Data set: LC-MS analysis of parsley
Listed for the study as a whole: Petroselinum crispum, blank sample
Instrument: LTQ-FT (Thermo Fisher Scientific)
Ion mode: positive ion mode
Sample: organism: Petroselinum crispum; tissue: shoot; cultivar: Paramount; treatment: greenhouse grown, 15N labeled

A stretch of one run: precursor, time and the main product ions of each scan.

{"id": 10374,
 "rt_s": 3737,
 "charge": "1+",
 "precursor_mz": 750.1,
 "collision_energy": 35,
 "data": {"271.2": 1, "573.0": 2, "619.2": 1, "657.0": 1, "674.2": 2, "674.9": 8, "684.7": 1, "687.0": 2, "704.2": 17, "705.0": 100, "713.3": 1, "722.0": 6, "722.7": 12}}

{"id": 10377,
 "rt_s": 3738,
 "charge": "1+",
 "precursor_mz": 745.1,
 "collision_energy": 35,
 "data": {"571.9": 2, "656.0": 1, "673.8": 4, "686.0": 2, "703.9": 100, "721.0": 9, "721.7": 8}}

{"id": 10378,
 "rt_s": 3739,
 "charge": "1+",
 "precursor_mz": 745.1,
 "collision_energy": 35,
 "data": {"572.9": 3, "583.4": 2, "619.2": 1, "631.2": 1, "669.0": 2, "674.9": 6, "687.1": 2, "701.7": 1, "704.8": 100, "721.5": 6, "722.5": 18, "727.3": 2, "728.1": 1}}

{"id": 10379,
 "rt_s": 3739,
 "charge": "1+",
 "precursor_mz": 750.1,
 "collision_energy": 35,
 "data": {"571.9": 4, "673.8": 8, "686.0": 2, "704.0": 100, "720.9": 2, "721.6": 10}}

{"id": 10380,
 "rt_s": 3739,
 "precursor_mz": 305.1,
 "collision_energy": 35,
 "data": {"203.0": 100, "287.1": 2}}

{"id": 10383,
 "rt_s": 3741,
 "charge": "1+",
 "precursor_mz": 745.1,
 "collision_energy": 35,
 "data": {"571.7": 3, "673.8": 4, "685.8": 2, "703.9": 100, "704.6": 1, "720.6": 2, "721.5": 15, "727.1": 1}}

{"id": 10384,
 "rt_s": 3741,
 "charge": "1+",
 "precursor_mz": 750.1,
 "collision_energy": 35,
 "data": {"271.0": 2, "486.0": 1, "571.8": 2, "599.5": 1, "618.1": 1, "673.9": 8, "686.1": 1, "704.0": 100, "721.0": 4, "721.7": 8, "731.3": 2}}

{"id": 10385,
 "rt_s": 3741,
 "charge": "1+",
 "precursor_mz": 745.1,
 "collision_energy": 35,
 "data": {"395.4": 1, "495.5": 1, "555.2": 1, "571.7": 1, "573.0": 2, "583.2": 3, "657.0": 2, "675.0": 6, "700.0": 3, "704.2": 14, "705.1": 100, "721.9": 8, "722.6": 14, "723.3": 2, "727.3": 3, "728.1": 2}}

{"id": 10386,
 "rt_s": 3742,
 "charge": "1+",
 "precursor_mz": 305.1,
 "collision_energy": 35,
 "data": {"203.0": 100, "287.2": 1}}

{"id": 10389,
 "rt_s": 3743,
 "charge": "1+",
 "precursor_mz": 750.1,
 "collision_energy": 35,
 "data": {"271.1": 2, "438.1": 1, "570.2": 1, "572.5": 2, "573.2": 3, "589.1": 1, "601.0": 1, "656.9": 2, "674.7": 5, "686.9": 1, "704.3": 10, "705.0": 100, "721.8": 3, "722.6": 6, "733.4": 1}}

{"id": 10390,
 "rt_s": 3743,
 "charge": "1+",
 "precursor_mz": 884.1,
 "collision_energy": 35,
 "data": {"484.2": 4, "552.8": 5, "683.5": 4, "702.0": 4, "704.1": 25, "721.7": 9, "763.9": 100, "775.8": 34, "793.9": 15, "798.2": 8, "799.9": 12, "802.2": 4, "824.4": 13, "830.3": 9, "839.9": 4, "840.7": 5, "847.4": 9, "865.8": 30}}

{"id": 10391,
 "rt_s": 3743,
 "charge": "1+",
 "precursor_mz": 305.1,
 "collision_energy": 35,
 "data": {"203.0": 100, "287.2": 2}}

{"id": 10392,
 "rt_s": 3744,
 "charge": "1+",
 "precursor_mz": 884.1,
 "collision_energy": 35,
 "data": {"271.0": 9, "342.1": 7, "410.3": 11, "425.8": 7, "453.1": 9, "486.0": 36, "506.1": 16, "569.8": 7, "572.0": 18, "673.9": 7, "704.1": 100, "705.1": 19, "710.3": 9, "800.2": 33, "824.1": 7, "831.8": 17, "842.2": 54, "867.4": 9}}

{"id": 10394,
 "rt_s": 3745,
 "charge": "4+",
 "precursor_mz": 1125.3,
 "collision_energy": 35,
 "data": {"600.1": 4, "656.6": 7, "657.3": 6, "713.7": 21, "714.5": 15, "870.3": 4, "1023.7": 11, "1024.4": 10, "1062.2": 3, "1378.7": 3, "1379.4": 8, "1426.7": 4, "1427.7": 3, "1428.9": 3, "1534.3": 7, "1535.4": 100, "1536.5": 13, "1592.4": 4}}

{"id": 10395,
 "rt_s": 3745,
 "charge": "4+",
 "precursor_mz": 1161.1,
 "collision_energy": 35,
 "data": {"780.4": 14, "837.2": 36, "886.7": 32, "887.4": 33, "923.3": 18, "937.4": 39, "972.2": 31, "973.2": 66, "1348.9": 94, "1349.8": 100, "1384.8": 21, "1385.6": 51, "1435.0": 24, "1435.8": 40, "1484.7": 16, "1485.3": 25, "1486.1": 35, "1542.4": 17}}

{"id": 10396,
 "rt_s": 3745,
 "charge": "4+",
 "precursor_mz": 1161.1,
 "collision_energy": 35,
 "data": {"780.5": 14, "886.8": 43, "887.4": 26, "923.5": 15, "936.5": 35, "937.4": 45, "972.7": 46, "973.5": 57, "1348.4": 51, "1349.2": 100, "1349.8": 50, "1384.8": 25, "1385.4": 39, "1434.7": 34, "1435.5": 49, "1484.9": 27, "1485.9": 19, "1542.2": 14}}

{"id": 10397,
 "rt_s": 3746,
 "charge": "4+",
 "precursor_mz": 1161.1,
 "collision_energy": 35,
 "data": {"779.9": 11, "886.6": 20, "887.5": 19, "922.6": 21, "936.2": 24, "937.0": 13, "972.7": 43, "973.5": 53, "1348.3": 80, "1349.1": 100, "1350.2": 45, "1373.5": 12, "1384.0": 15, "1384.8": 33, "1385.6": 35, "1435.1": 51, "1484.4": 31, "1541.8": 24}}

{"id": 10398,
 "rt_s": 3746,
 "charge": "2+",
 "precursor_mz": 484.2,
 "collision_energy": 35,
 "data": {"162.5": 4, "243.1": 3, "261.1": 4, "264.0": 9, "335.2": 13, "385.4": 4, "394.4": 12, "403.1": 100, "403.9": 6, "424.2": 4, "457.2": 6, "466.1": 8, "471.5": 3, "475.1": 15, "544.3": 9, "545.3": 11, "804.6": 8, "805.4": 41}}

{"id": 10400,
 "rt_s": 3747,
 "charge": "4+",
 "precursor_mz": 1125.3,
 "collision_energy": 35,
 "data": {"600.5": 7, "648.0": 7, "656.7": 15, "657.5": 14, "705.1": 11, "713.7": 39, "714.5": 37, "870.1": 13, "1023.5": 6, "1024.2": 30, "1379.5": 31, "1426.6": 8, "1427.7": 7, "1534.4": 16, "1535.1": 100, "1535.7": 89, "1536.4": 30, "1591.9": 6}}

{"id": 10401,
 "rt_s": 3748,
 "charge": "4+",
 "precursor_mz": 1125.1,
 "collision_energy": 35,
 "data": {"599.8": 7, "656.6": 6, "657.4": 5, "705.1": 3, "713.4": 14, "714.1": 20, "870.6": 4, "1023.6": 8, "1024.2": 10, "1061.6": 3, "1379.3": 7, "1425.3": 3, "1426.6": 4, "1427.7": 3, "1534.0": 7, "1535.2": 100, "1536.3": 8, "1591.8": 4}}

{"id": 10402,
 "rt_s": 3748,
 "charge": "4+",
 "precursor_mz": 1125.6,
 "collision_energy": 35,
 "data": {"599.6": 3, "600.4": 4, "648.4": 4, "657.2": 18, "704.7": 3, "705.6": 4, "713.5": 5, "714.3": 29, "870.4": 5, "1024.2": 19, "1062.3": 5, "1379.1": 6, "1379.9": 13, "1427.7": 6, "1534.5": 10, "1535.5": 100, "1536.4": 31, "1593.0": 4}}

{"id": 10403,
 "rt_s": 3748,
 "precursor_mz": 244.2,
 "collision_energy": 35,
 "data": {"226.2": 100}}

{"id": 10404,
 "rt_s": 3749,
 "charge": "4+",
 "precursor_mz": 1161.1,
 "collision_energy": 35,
 "data": {"780.0": 9, "836.9": 14, "878.7": 9, "886.7": 24, "887.5": 13, "936.7": 28, "937.5": 36, "972.6": 45, "973.4": 49, "1349.0": 100, "1349.9": 43, "1384.6": 28, "1385.3": 34, "1386.1": 22, "1434.6": 20, "1435.6": 39, "1485.5": 21, "1626.9": 10}}

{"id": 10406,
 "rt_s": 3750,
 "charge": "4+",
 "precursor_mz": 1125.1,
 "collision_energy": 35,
 "data": {"656.6": 21, "657.4": 19, "705.0": 13, "712.6": 7, "713.7": 36, "714.3": 32, "1023.8": 27, "1061.8": 9, "1379.2": 19, "1380.0": 9, "1426.6": 7, "1427.7": 7, "1534.4": 100, "1535.2": 93, "1535.8": 82, "1536.8": 7, "1591.7": 8, "1592.9": 17}}

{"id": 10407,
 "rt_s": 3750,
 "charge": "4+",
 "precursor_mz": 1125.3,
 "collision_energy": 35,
 "data": {"600.5": 7, "656.6": 21, "657.3": 12, "704.8": 10, "713.7": 39, "714.4": 29, "869.5": 7, "1023.9": 29, "1062.1": 9, "1378.9": 14, "1379.6": 13, "1427.1": 11, "1427.8": 7, "1534.6": 52, "1535.3": 100, "1536.1": 95, "1591.9": 8, "1592.9": 8}}

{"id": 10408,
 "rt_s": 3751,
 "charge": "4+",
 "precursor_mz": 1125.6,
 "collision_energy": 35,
 "data": {"600.0": 5, "648.0": 4, "656.5": 5, "657.4": 9, "705.5": 3, "713.7": 11, "714.5": 18, "869.8": 3, "1023.6": 3, "1024.3": 13, "1062.3": 4, "1379.1": 4, "1379.9": 6, "1427.7": 4, "1428.9": 3, "1534.8": 13, "1535.8": 100, "1592.6": 4}}

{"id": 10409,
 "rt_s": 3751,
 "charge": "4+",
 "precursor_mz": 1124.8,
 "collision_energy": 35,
 "data": {"656.0": 10, "657.1": 16, "704.6": 7, "713.2": 34, "714.1": 51, "1022.8": 8, "1023.5": 33, "1024.3": 7, "1378.6": 21, "1379.4": 8, "1425.8": 9, "1426.8": 10, "1429.3": 7, "1533.4": 14, "1534.5": 100, "1535.2": 100, "1535.8": 39, "1591.3": 8}}

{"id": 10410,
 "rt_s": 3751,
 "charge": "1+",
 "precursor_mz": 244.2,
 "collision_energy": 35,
 "data": {"226.1": 100}}

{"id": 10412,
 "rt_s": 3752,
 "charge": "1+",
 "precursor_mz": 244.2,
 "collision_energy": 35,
 "data": {"226.1": 100}}

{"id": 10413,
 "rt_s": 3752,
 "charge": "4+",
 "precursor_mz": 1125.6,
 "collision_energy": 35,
 "data": {"600.0": 6, "656.6": 8, "657.2": 12, "657.9": 5, "705.0": 6, "713.5": 6, "714.2": 26, "714.9": 9, "870.2": 6, "1023.7": 7, "1024.3": 22, "1379.6": 14, "1426.8": 5, "1427.7": 8, "1534.7": 13, "1535.5": 100, "1536.4": 44, "1592.8": 7}}

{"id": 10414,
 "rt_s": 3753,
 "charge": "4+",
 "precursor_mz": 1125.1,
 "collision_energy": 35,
 "data": {"599.7": 5, "648.0": 4, "656.7": 10, "657.5": 11, "704.7": 5, "713.1": 12, "714.1": 31, "869.6": 6, "1023.3": 10, "1024.1": 26, "1379.0": 11, "1380.0": 8, "1426.7": 8, "1427.9": 7, "1429.0": 5, "1534.2": 24, "1535.0": 100, "1535.9": 48}}

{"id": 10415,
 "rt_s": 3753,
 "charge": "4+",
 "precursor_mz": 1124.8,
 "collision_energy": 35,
 "data": {"599.4": 6, "656.1": 10, "657.0": 17, "704.9": 7, "713.1": 23, "714.1": 35, "819.5": 5, "870.1": 6, "1023.4": 16, "1024.2": 13, "1047.5": 4, "1379.1": 6, "1427.7": 7, "1534.0": 33, "1534.7": 50, "1535.3": 100, "1591.8": 10, "1592.7": 5}}

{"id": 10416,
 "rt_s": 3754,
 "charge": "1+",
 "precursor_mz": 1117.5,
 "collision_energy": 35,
 "data": {"645.5": 2, "677.3": 9, "703.4": 3, "807.3": 3, "824.8": 5, "825.4": 74, "859.1": 1, "861.5": 3, "867.5": 2, "873.3": 2, "879.4": 6, "937.4": 10, "955.3": 100, "969.3": 2, "987.3": 41, "997.3": 1, "1041.6": 4, "1099.3": 3}}

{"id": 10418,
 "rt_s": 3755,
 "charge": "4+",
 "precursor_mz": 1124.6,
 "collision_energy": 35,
 "data": {"600.0": 4, "648.2": 7, "656.8": 18, "657.4": 13, "703.8": 5, "704.6": 5, "713.6": 34, "714.4": 11, "869.2": 7, "1023.5": 17, "1378.4": 10, "1379.3": 6, "1503.0": 5, "1533.6": 11, "1534.6": 100, "1535.4": 69, "1536.6": 6, "1592.6": 6}}

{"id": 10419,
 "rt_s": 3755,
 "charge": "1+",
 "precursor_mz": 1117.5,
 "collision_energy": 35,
 "data": {"645.4": 3, "659.4": 1, "677.4": 11, "703.4": 3, "807.3": 2, "824.7": 7, "825.3": 73, "826.3": 2, "865.4": 2, "867.2": 3, "879.3": 5, "936.8": 2, "937.5": 10, "955.3": 100, "986.8": 6, "987.5": 34, "1041.6": 6, "1099.5": 3}}

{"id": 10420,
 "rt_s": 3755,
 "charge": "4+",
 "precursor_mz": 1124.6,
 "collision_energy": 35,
 "data": {"600.2": 6, "648.3": 6, "657.1": 22, "657.9": 6, "705.1": 5, "714.2": 41, "715.0": 10, "1024.0": 20, "1024.7": 16, "1062.3": 7, "1379.5": 10, "1380.3": 12, "1427.7": 13, "1534.8": 8, "1535.6": 100, "1536.3": 65, "1537.0": 33, "1593.0": 8}}

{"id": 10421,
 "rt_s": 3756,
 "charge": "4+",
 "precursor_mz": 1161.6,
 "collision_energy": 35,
 "data": {"779.8": 23, "837.0": 25, "886.6": 20, "887.5": 29, "936.7": 54, "937.5": 13, "972.2": 26, "973.2": 100, "1348.9": 96, "1349.6": 67, "1350.3": 20, "1385.0": 55, "1385.7": 37, "1434.4": 22, "1435.4": 73, "1485.4": 17, "1486.3": 16, "1542.5": 20}}

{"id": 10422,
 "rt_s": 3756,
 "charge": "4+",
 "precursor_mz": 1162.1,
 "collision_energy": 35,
 "data": {"780.2": 16, "837.1": 23, "838.0": 15, "887.0": 33, "916.7": 12, "937.2": 39, "937.9": 14, "973.1": 64, "974.0": 19, "1348.6": 14, "1349.3": 63, "1350.0": 100, "1385.3": 46, "1386.2": 32, "1435.3": 35, "1436.3": 28, "1485.8": 32, "1542.4": 13}}

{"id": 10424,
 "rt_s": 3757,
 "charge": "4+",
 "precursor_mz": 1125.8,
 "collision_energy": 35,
 "data": {"600.4": 8, "648.4": 6, "656.8": 8, "657.5": 24, "705.5": 12, "714.1": 48, "715.0": 23, "870.1": 8, "1024.0": 15, "1024.6": 14, "1062.2": 6, "1379.2": 10, "1380.1": 23, "1427.6": 7, "1535.2": 46, "1535.8": 85, "1536.4": 100, "1592.8": 9}}

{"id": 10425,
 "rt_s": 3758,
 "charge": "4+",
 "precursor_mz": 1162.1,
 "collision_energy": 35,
 "data": {"695.3": 7, "779.9": 7, "837.1": 21, "887.2": 31, "888.2": 7, "923.4": 7, "937.5": 15, "972.8": 32, "973.6": 40, "1348.8": 11, "1349.6": 100, "1350.4": 25, "1385.7": 36, "1386.8": 7, "1435.1": 21, "1435.8": 32, "1485.7": 18, "1627.4": 8}}

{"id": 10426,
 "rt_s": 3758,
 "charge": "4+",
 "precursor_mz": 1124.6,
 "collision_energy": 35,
 "data": {"656.3": 16, "657.1": 7, "713.1": 26, "713.8": 24, "714.4": 15, "746.1": 6, "869.9": 5, "1023.6": 15, "1061.4": 6, "1248.5": 8, "1378.2": 10, "1379.0": 7, "1427.3": 7, "1502.1": 7, "1534.2": 100, "1534.8": 99, "1535.5": 54, "1591.4": 8}}

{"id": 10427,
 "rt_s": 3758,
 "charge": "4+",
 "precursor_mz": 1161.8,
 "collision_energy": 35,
 "data": {"837.0": 32, "886.7": 25, "887.4": 33, "916.2": 15, "936.7": 39, "937.5": 37, "972.7": 59, "973.6": 53, "1349.1": 100, "1349.7": 71, "1350.4": 32, "1385.0": 35, "1385.9": 48, "1434.9": 16, "1435.7": 43, "1485.2": 28, "1486.0": 17, "1542.5": 19}}

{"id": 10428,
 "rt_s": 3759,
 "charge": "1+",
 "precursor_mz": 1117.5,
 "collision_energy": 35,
 "data": {"645.5": 5, "659.5": 3, "677.3": 8, "703.5": 5, "807.3": 4, "825.3": 83, "826.1": 2, "865.5": 2, "867.2": 2, "879.5": 7, "891.2": 2, "919.5": 2, "937.3": 14, "954.7": 10, "955.3": 100, "968.9": 2, "987.3": 53, "1041.3": 4}}

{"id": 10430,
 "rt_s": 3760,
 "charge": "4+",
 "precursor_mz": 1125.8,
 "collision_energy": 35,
 "data": {"647.9": 5, "656.3": 5, "657.4": 22, "658.1": 5, "705.1": 7, "714.1": 30, "714.9": 13, "870.7": 7, "1024.3": 25, "1025.1": 4, "1379.2": 5, "1380.0": 11, "1426.8": 6, "1427.7": 7, "1535.6": 100, "1536.5": 84, "1592.6": 4, "1593.4": 5}}

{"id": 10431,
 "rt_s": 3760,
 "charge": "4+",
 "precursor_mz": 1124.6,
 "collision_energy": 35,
 "data": {"599.2": 8, "656.3": 14, "704.9": 7, "713.7": 35, "714.5": 6, "745.2": 6, "869.8": 6, "1022.9": 11, "1023.5": 24, "1061.3": 8, "1378.7": 12, "1426.7": 12, "1503.1": 6, "1533.1": 12, "1534.2": 71, "1535.0": 100, "1536.7": 6, "1592.5": 4}}

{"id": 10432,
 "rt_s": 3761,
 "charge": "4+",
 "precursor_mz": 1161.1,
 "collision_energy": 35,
 "data": {"836.7": 20, "837.4": 12, "886.8": 14, "887.6": 14, "916.3": 8, "936.8": 22, "937.5": 16, "972.3": 14, "973.1": 39, "973.9": 19, "1348.4": 15, "1349.4": 100, "1350.3": 25, "1384.6": 17, "1385.6": 31, "1435.1": 16, "1435.9": 27, "1485.7": 23}}

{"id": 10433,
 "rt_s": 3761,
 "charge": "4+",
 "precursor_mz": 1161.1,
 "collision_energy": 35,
 "data": {"780.5": 20, "836.6": 12, "837.4": 16, "886.7": 28, "887.5": 38, "937.2": 46, "937.9": 10, "972.9": 51, "973.6": 48, "1349.4": 100, "1350.3": 52, "1385.4": 48, "1386.5": 24, "1435.4": 39, "1436.3": 23, "1485.5": 34, "1486.2": 12, "1542.6": 16}}

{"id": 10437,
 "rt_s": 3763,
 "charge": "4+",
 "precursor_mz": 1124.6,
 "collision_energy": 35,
 "data": {"599.5": 6, "656.4": 28, "657.0": 16, "712.7": 12, "713.3": 10, "713.9": 26, "714.8": 7, "746.2": 7, "869.5": 9, "1012.1": 7, "1023.5": 29, "1378.0": 15, "1378.7": 11, "1427.6": 8, "1534.0": 87, "1534.9": 100, "1536.0": 10, "1591.5": 17}}

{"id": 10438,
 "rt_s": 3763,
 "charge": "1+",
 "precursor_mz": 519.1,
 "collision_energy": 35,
 "data": {"271.0": 100, "433.1": 24, "475.1": 4, "501.0": 6}}

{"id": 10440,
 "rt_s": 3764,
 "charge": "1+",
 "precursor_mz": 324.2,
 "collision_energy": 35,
 "data": {"212.1": 3, "268.2": 100}}

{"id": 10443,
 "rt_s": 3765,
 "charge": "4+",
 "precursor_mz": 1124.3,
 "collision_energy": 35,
 "data": {"647.8": 13, "655.8": 18, "657.1": 20, "712.8": 10, "713.7": 59, "714.3": 10, "868.7": 14, "869.9": 15, "1022.8": 13, "1023.7": 9, "1038.0": 8, "1107.4": 8, "1378.9": 11, "1425.6": 8, "1428.6": 8, "1532.7": 13, "1534.0": 100, "1534.9": 98}}

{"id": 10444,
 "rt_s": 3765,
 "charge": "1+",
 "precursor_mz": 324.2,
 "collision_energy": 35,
 "data": {"212.1": 3, "268.1": 100}}

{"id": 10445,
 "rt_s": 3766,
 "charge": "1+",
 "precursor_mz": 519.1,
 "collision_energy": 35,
 "data": {"271.1": 100, "433.1": 22, "475.1": 4, "501.1": 3}}

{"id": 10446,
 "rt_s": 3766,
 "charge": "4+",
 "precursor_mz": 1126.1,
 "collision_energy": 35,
 "data": {"599.9": 7, "657.1": 12, "658.0": 10, "705.7": 6, "714.1": 32, "715.0": 12, "746.5": 6, "871.1": 5, "1024.1": 5, "1024.8": 17, "1380.3": 14, "1427.6": 5, "1429.1": 7, "1535.4": 14, "1536.1": 100, "1536.9": 63, "1593.1": 6, "1593.9": 5}}

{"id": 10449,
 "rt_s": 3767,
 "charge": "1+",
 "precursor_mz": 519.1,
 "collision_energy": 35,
 "data": {"271.0": 100, "433.2": 21, "475.1": 3, "501.0": 3}}

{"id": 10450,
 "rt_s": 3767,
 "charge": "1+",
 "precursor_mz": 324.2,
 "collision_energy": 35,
 "data": {"212.1": 3, "268.1": 100}}

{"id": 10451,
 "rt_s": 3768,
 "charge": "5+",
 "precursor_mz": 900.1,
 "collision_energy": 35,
 "data": {"648.2": 10, "657.3": 38, "705.4": 12, "713.7": 17, "714.3": 59, "714.9": 14, "745.9": 11, "746.7": 7, "803.4": 8, "1000.3": 22, "1001.5": 13, "1018.1": 8, "1023.4": 33, "1024.2": 100, "1024.9": 20, "1061.9": 14, "1062.9": 7, "1427.6": 8}}

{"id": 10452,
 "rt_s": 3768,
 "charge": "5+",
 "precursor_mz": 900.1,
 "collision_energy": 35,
 "data": {"657.1": 30, "704.5": 20, "713.7": 61, "714.4": 47, "715.4": 5, "746.2": 15, "832.9": 7, "853.5": 11, "999.7": 8, "1000.6": 12, "1002.2": 6, "1023.7": 87, "1024.4": 100, "1027.5": 9, "1062.0": 43, "1099.1": 7, "1099.9": 8, "1378.9": 9}}

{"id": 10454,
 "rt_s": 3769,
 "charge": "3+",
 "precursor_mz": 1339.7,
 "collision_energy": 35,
 "data": {"777.1": 13, "1045.1": 8, "1177.1": 8, "1215.7": 14, "1371.5": 70, "1372.4": 27, "1385.0": 9, "1421.0": 14, "1421.9": 33, "1477.8": 9, "1478.6": 75, "1479.4": 24, "1480.0": 8, "1620.7": 8, "1621.6": 100, "1622.4": 47, "1635.5": 11, "1753.8": 7}}

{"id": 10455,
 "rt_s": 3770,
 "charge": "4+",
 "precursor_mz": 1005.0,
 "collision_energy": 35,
 "data": {"519.2": 26, "681.0": 29, "721.2": 24, "799.4": 31, "811.0": 22, "843.3": 95, "918.0": 25, "947.6": 49, "985.7": 41, "1017.7": 20, "1048.0": 23, "1078.8": 21, "1081.1": 49, "1091.8": 100, "1092.8": 55, "1142.0": 22, "1228.1": 57, "1384.3": 59}}

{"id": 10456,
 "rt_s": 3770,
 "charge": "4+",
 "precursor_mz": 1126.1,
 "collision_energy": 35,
 "data": {"657.1": 18, "657.8": 6, "705.6": 10, "714.2": 29, "714.9": 22, "870.4": 5, "1024.5": 23, "1025.3": 5, "1063.1": 5, "1379.7": 7, "1380.4": 13, "1427.6": 5, "1428.6": 5, "1504.4": 5, "1535.6": 41, "1536.3": 100, "1536.9": 52, "1593.5": 8}}

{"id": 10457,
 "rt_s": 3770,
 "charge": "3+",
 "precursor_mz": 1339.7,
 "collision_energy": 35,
 "data": {"777.0": 25, "1045.2": 19, "1130.5": 17, "1370.6": 35, "1371.6": 97, "1384.2": 17, "1385.1": 23, "1421.7": 70, "1434.5": 14, "1478.0": 81, "1478.8": 59, "1479.4": 15, "1491.4": 19, "1492.3": 10, "1621.0": 92, "1621.9": 100, "1634.8": 26, "1635.5": 10}}

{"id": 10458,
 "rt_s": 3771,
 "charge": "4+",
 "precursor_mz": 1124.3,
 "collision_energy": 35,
 "data": {"561.2": 12, "643.4": 8, "656.6": 26, "713.0": 12, "714.2": 26, "869.0": 14, "869.9": 9, "1023.5": 20, "1061.0": 7, "1077.3": 9, "1377.9": 29, "1378.9": 8, "1425.4": 7, "1427.1": 12, "1533.7": 100, "1534.5": 62, "1535.3": 22, "1591.6": 29}}

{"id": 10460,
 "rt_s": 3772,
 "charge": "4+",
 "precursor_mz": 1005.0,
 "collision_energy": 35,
 "data": {"681.3": 13, "772.1": 11, "781.6": 12, "843.4": 41, "867.7": 19, "868.3": 15, "948.2": 14, "985.5": 100, "988.7": 13, "1020.6": 13, "1081.4": 44, "1082.1": 12, "1092.5": 26, "1129.5": 37, "1141.7": 26, "1142.7": 15, "1169.4": 29, "1170.1": 13}}

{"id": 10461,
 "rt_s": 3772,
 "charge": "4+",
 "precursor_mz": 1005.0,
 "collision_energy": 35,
 "data": {"681.2": 39, "777.1": 20, "843.3": 100, "867.2": 51, "868.3": 36, "894.5": 25, "917.4": 37, "923.4": 90, "939.4": 20, "987.4": 35, "1079.0": 32, "1081.0": 74, "1092.3": 75, "1141.5": 43, "1142.9": 35, "1199.3": 80, "1229.1": 28, "1277.2": 21}}

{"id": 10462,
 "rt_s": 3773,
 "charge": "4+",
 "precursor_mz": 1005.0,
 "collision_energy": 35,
 "data": {"485.1": 13, "681.7": 20, "732.0": 15, "810.7": 22, "843.3": 15, "867.6": 17, "908.5": 12, "917.7": 19, "922.6": 28, "923.4": 16, "1080.8": 13, "1091.6": 100, "1141.2": 33, "1142.1": 31, "1169.0": 16, "1198.8": 28, "1227.5": 38, "1228.2": 33}}

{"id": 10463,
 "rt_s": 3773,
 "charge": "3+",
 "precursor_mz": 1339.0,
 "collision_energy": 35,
 "data": {"777.1": 9, "1045.2": 8, "1130.9": 11, "1214.9": 8, "1371.0": 40, "1371.7": 27, "1372.4": 15, "1421.1": 19, "1421.7": 17, "1477.4": 9, "1478.1": 39, "1478.9": 50, "1491.2": 12, "1620.5": 13, "1621.6": 100, "1634.4": 14, "1635.2": 14, "1753.7": 8}}

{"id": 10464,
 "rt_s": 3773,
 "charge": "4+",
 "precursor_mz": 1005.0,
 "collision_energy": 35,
 "data": {"591.4": 11, "673.4": 12, "681.3": 12, "781.5": 14, "842.9": 14, "843.6": 11, "948.0": 15, "986.1": 78, "986.8": 27, "987.7": 16, "1046.2": 17, "1081.5": 100, "1082.6": 24, "1092.5": 13, "1093.7": 12, "1143.4": 13, "1169.7": 42, "1228.9": 12}}

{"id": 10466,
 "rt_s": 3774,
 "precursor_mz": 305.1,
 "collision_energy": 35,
 "data": {"203.0": 100, "287.1": 2}}

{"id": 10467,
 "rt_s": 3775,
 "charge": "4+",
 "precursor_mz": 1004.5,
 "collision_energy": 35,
 "data": {"681.5": 17, "777.0": 14, "781.3": 18, "843.3": 47, "914.6": 22, "917.5": 18, "918.4": 19, "923.4": 16, "948.2": 21, "985.8": 31, "1079.1": 18, "1081.3": 100, "1091.3": 17, "1092.4": 16, "1176.6": 14, "1227.7": 17, "1249.6": 24, "1371.6": 22}}

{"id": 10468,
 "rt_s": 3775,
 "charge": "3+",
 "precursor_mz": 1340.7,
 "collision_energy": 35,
 "data": {"776.5": 6, "777.2": 6, "1045.1": 8, "1130.8": 10, "1215.1": 9, "1370.9": 35, "1371.8": 38, "1384.5": 10, "1420.9": 18, "1421.8": 22, "1478.0": 33, "1478.7": 34, "1479.3": 15, "1491.7": 10, "1621.4": 100, "1634.0": 11, "1635.0": 15, "1753.6": 8}}

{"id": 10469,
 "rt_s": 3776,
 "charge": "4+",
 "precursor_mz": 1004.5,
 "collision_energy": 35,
 "data": {"731.6": 44, "843.2": 84, "916.8": 74, "917.5": 41, "918.1": 32, "923.0": 37, "985.6": 64, "987.3": 32, "1081.1": 69, "1090.7": 37, "1092.0": 100, "1092.8": 48, "1143.0": 34, "1169.0": 38, "1185.6": 33, "1199.2": 32, "1227.4": 74, "1228.4": 69}}

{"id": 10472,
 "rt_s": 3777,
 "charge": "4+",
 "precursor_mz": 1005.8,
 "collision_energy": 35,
 "data": {"777.1": 29, "782.0": 20, "843.3": 56, "895.2": 24, "914.9": 27, "917.5": 79, "985.9": 33, "1079.6": 28, "1081.3": 100, "1091.6": 53, "1092.6": 99, "1130.5": 45, "1142.0": 67, "1142.8": 24, "1169.1": 28, "1177.1": 20, "1227.7": 23, "1228.5": 29}}

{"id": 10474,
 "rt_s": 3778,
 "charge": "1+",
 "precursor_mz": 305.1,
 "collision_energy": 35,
 "data": {"203.0": 100, "287.1": 1}}
